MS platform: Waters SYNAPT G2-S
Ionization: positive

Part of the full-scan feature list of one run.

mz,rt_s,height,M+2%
231.003,7,1.0e3,-
453.355,8,8.6e2,-
228.977,9,9.3e2,-
259.076,10,1.6e3,-
219.138,13,1.6e3,-
390.195,13,8.4e2,-
343.221,13,8.2e2,-
254.045,13,8.1e2,-
392.157,14,1.4e3,-
337.206,14,1.3e3,-
135.080,14,8.8e2,-
217.989,14,7.8e2,-
437.261,15,1.1e3,-
569.364,15,1.1e3,-
293.210,15,9.5e2,-
177.091,16,8.7e2,-
164.128,16,8.2e2,-
233.075,17,4.6e3,-
592.127,17,1.2e3,-
657.306,17,1.0e3,-
394.154,23,2.0e4,-
393.584,23,1.9e4,-
394.610,23,1.4e4,-
394.867,23,1.4e4,-
391.681,23,1.2e4,-
391.161,23,9.2e3,-
355.282,23,7.0e3,-
346.221,23,4.8e3,-
543.191,23,4.4e3,-
249.257,23,4.2e3,-
426.161,23,3.8e3,-
393.954,24,1.5e5,-
393.785,24,1.3e5,-
393.457,24,1.1e5,-
378.160,24,5.0e4,-
394.686,24,2.4e4,-
185.051,24,2.2e4,-
391.715,24,2.1e4,-
391.917,24,1.8e4,-
394.358,24,1.5e4,-
659.284,24,1.4e4,-
391.958,24,1.4e4,-
394.432,24,1.4e4,-
476.128,24,1.3e4,-
391.856,24,1.1e4,-
371.263,24,1.1e4,-
327.288,24,1.1e4,-
468.207,24,1.1e4,-
391.814,24,1.0e4,-
316.124,24,9.4e3,-
391.626,24,8.9e3,-
771.539,24,8.8e3,-
170.028,24,8.1e3,-
391.757,24,7.8e3,-
394.882,24,7.7e3,-
877.222,24,7.5e3,-
395.063,24,7.3e3,-
391.212,24,6.9e3,-
192.080,24,6.9e3,-
713.550,24,6.8e3,-
259.067,24,6.7e3,-
275.097,24,6.5e3,-
394.974,24,6.3e3,-
388.274,24,6.1e3,-
388.360,24,6.1e3,-
460.150,24,6.0e3,-
394.997,24,5.9e3,-
219.056,24,5.6e3,-
150.046,24,5.4e3,-
836.264,24,5.4e3,-
119.085,24,5.4e3,-
370.268,24,5.4e3,-
385.776,24,5.1e3,-
395.025,24,4.7e3,-
391.469,24,4.6e3,-
449.271,24,4.6e3,-
365.322,24,4.5e3,-
431.310,24,4.5e3,-
519.275,24,4.4e3,-
391.616,24,4.3e3,-
316.247,24,4.2e3,-
481.220,24,4.2e3,-
397.761,24,4.2e3,-
392.179,25,2.6e7,-
393.180,25,1.8e7,2
392.297,25,5.9e6,-
392.260,25,3.8e6,2
346.171,25,3.3e6,3
392.964,25,7.6e5,-
278.108,25,6.7e5,2
414.158,25,6.0e5,3
304.124,25,5.3e5,2
392.873,25,4.7e5,-
392.640,25,4.2e5,2
183.036,25,3.9e5,-
333.176,25,3.6e5,4
262.090,25,2.2e5,3
393.703,25,1.5e5,-
406.191,25,1.3e5,5
364.272,25,1.3e5,-
392.559,25,1.1e5,-
261.082,25,1.1e5,-
290.108,25,1.0e5,-
381.296,25,1.0e5,5
393.870,25,1.0e5,-
393.613,25,9.1e4,-
430.131,25,8.1e4,12
392.702,25,7.6e4,-
392.613,25,7.2e4,-
805.324,25,7.1e4,18
505.260,25,6.9e4,7
356.284,25,6.2e4,-
393.769,25,5.4e4,9
302.108,25,5.4e4,-
393.534,25,5.4e4,-
543.425,25,5.3e4,-
393.387,25,5.1e4,-
837.264,25,5.0e4,20
394.214,25,4.9e4,-
557.441,25,4.8e4,-
276.093,25,4.7e4,-
637.303,25,4.3e4,10
152.062,25,4.1e4,-
859.247,25,4.1e4,43
374.166,25,3.2e4,-
350.257,25,3.2e4,-
181.020,25,3.2e4,-
353.265,25,3.1e4,-
393.428,25,3.1e4,-
157.020,25,2.7e4,-
413.233,25,2.7e4,-
437.192,25,2.7e4,-
535.437,25,2.5e4,-
529.409,25,2.4e4,-
895.222,25,2.3e4,52
215.062,25,2.3e4,-
391.196,25,2.2e4,-
386.275,25,2.2e4,-
1196.484,25,1.9e4,56
851.319,25,1.9e4,41
393.679,25,1.9e4,-
827.304,25,1.8e4,-
549.249,25,1.8e4,-
394.510,25,1.7e4,-
342.268,25,1.6e4,-
295.193,25,1.6e4,-
318.226,25,1.4e4,-
380.223,25,1.4e4,-
339.197,25,1.3e4,-
391.931,25,1.3e4,-
873.302,25,1.3e4,40
399.294,25,1.3e4,-
394.597,25,1.3e4,-
415.210,25,1.3e4,-
391.970,25,1.2e4,-
867.296,25,1.2e4,-
592.214,25,1.1e4,-
521.421,25,1.1e4,-
606.734,25,1.1e4,-
505.284,25,1.1e4,-
391.790,25,9.8e3,-
395.239,25,9.7e3,-
394.292,25,9.4e3,-
872.235,25,9.2e3,-
146.974,25,9.2e3,-
429.286,25,9.2e3,-
188.000,25,8.9e3,-
390.161,25,8.9e3,-
391.905,25,8.9e3,-
153.066,25,8.8e3,-
394.586,25,8.7e3,-
863.254,25,8.7e3,-
477.248,25,8.6e3,-
285.241,25,8.3e3,-
391.747,25,8.3e3,-
389.272,25,8.1e3,-
773.542,25,8.1e3,-
182.025,25,8.0e3,-
857.263,25,8.0e3,-
233.072,25,7.8e3,-
391.604,25,7.8e3,-
201.046,25,7.7e3,-
373.260,25,7.3e3,-
394.453,25,7.3e3,-
743.509,25,7.2e3,-
487.270,25,7.1e3,-
426.137,25,7.0e3,-
416.238,25,6.9e3,-
288.093,25,6.9e3,-
311.166,25,6.8e3,-
431.244,25,6.3e3,-
224.061,25,6.2e3,-
380.285,25,6.1e3,-
277.114,25,5.9e3,-
739.589,25,5.9e3,-
231.142,25,5.9e3,-
395.050,25,5.7e3,-
337.181,25,5.6e3,-
492.101,25,5.6e3,-
711.559,25,5.5e3,-
352.193,25,5.4e3,-
394.811,25,5.3e3,-
385.276,25,5.3e3,-
473.329,25,5.1e3,-
562.398,25,4.6e3,-
551.412,25,4.5e3,-
401.255,25,4.5e3,-
257.050,25,4.4e3,-
554.409,25,4.4e3,-
391.324,25,4.2e3,-
570.385,25,4.2e3,-
316.146,25,4.1e3,-
348.274,25,4.0e3,-
97.101,25,4.0e3,-
598.745,25,3.9e3,-
260.073,25,3.8e3,-
789.353,25,3.7e3,-
341.304,26,8.3e5,3
313.273,26,2.8e5,3
378.288,26,1.6e5,-
370.299,26,8.3e4,-
394.053,26,7.8e4,-
394.132,26,6.1e4,-
323.225,26,3.8e4,-
549.452,26,2.2e4,-
385.203,26,1.5e4,-
391.874,26,1.4e4,-
372.260,26,1.4e4,-
459.239,26,1.2e4,-
391.976,26,1.1e4,-
391.827,26,9.8e3,-
391.941,26,9.5e3,-
387.276,26,9.2e3,-
449.209,26,8.8e3,-
741.582,26,7.4e3,-
454.259,26,7.3e3,-
237.169,26,7.2e3,-
763.513,26,6.8e3,-
139.054,26,6.8e3,-
395.038,26,6.7e3,-
801.573,26,6.5e3,-
384.314,26,6.5e3,-
391.382,26,6.3e3,-
383.243,26,6.0e3,-
465.248,26,5.8e3,-
388.341,26,5.5e3,-
391.444,26,5.4e3,-
565.427,26,5.2e3,-
391.120,26,4.9e3,-
366.270,26,4.9e3,-
405.247,26,4.8e3,-
804.468,26,4.3e3,-
431.209,26,4.2e3,-
415.271,26,4.0e3,-
123.117,26,3.8e3,-
443.266,27,5.3e4,7
392.106,27,3.4e4,-
299.293,27,2.5e4,-
392.026,27,2.2e4,-
369.335,27,2.1e4,-
391.724,27,1.9e4,-
873.239,27,1.8e4,64
394.096,27,1.7e4,-
391.650,27,1.6e4,-
399.258,27,1.3e4,-
271.262,27,1.2e4,-
267.267,27,1.1e4,-
391.231,27,1.1e4,-
391.167,27,1.1e4,-
375.249,27,1.0e4,-
391.850,27,1.0e4,-
791.544,27,9.2e3,38
391.275,27,7.9e3,-
223.049,27,6.7e3,-
199.134,27,6.7e3,-
581.240,27,6.5e3,-
841.287,27,6.5e3,90
391.256,27,6.4e3,-
408.171,27,6.4e3,-
95.085,27,6.3e3,-
453.166,27,5.9e3,-
391.455,27,5.8e3,-
400.295,27,5.7e3,-
475.321,27,5.4e3,-
527.215,27,5.1e3,-
112.028,27,5.0e3,-
495.264,27,4.8e3,-
285.278,27,4.2e3,-
391.511,27,4.1e3,-
390.234,27,4.0e3,-
388.319,27,3.6e3,-
394.733,27,3.6e3,-
392.579,28,3.8e4,-
427.289,28,3.2e4,-
392.526,28,2.2e4,-
415.235,28,2.0e4,-
245.158,28,1.9e4,-
403.279,28,1.3e4,-
397.261,28,1.1e4,-
207.071,28,7.7e3,-
675.258,28,6.8e3,-
156.050,28,6.6e3,-
394.982,28,6.4e3,-
109.101,28,5.7e3,-
400.261,28,5.6e3,-
395.228,28,5.6e3,-
369.230,28,5.2e3,-
239.236,28,4.8e3,-
391.538,28,4.8e3,-
389.226,28,4.5e3,-
81.069,28,4.2e3,-
250.156,28,3.3e3,-
1019.299,29,6.5e3,-
417.259,29,5.4e3,-
511.242,29,5.2e3,-
339.344,29,3.8e3,-
393.211,32,6.0e4,-
391.694,32,6.1e3,-
392.065,33,5.0e3,-
394.527,33,3.2e3,-
553.392,33,2.9e3,-
495.123,33,1.8e3,-
393.080,34,1.5e4,-
392.814,34,1.3e4,-
393.959,34,1.2e4,-
663.451,34,1.1e4,-
392.098,34,6.8e3,-
685.433,34,6.1e3,-
393.470,34,5.1e3,-
675.262,34,2.7e3,-
845.266,34,2.2e3,-
393.876,35,9.4e3,-
393.541,35,4.1e3,-
394.855,35,2.3e3,-
313.096,35,1.7e3,-
392.935,36,1.6e4,-
392.107,36,5.8e3,-
393.835,36,3.5e3,-
607.388,36,3.5e3,-
393.741,36,2.9e3,-
385.171,37,4.3e3,-
701.407,37,3.4e3,-
394.145,37,3.3e3,-
393.328,37,2.2e3,-
393.799,38,6.5e3,-
394.056,38,5.0e3,-
392.531,40,9.0e3,-
192.888,41,1.2e3,-
393.152,42,9.3e3,-
392.792,42,8.3e3,-
392.845,42,8.3e3,-
393.935,42,3.3e3,-
131.987,42,1.4e3,-
392.906,43,1.2e4,-
393.055,43,8.1e3,-
392.510,43,6.1e3,-
577.332,43,1.6e3,-
392.474,44,7.1e3,-
393.494,44,2.1e3,-
394.225,44,1.5e3,-
249.183,46,1.2e3,-
393.567,48,2.5e3,-
393.927,50,2.2e3,-
401.144,50,1.3e3,-
175.012,50,9.8e2,-
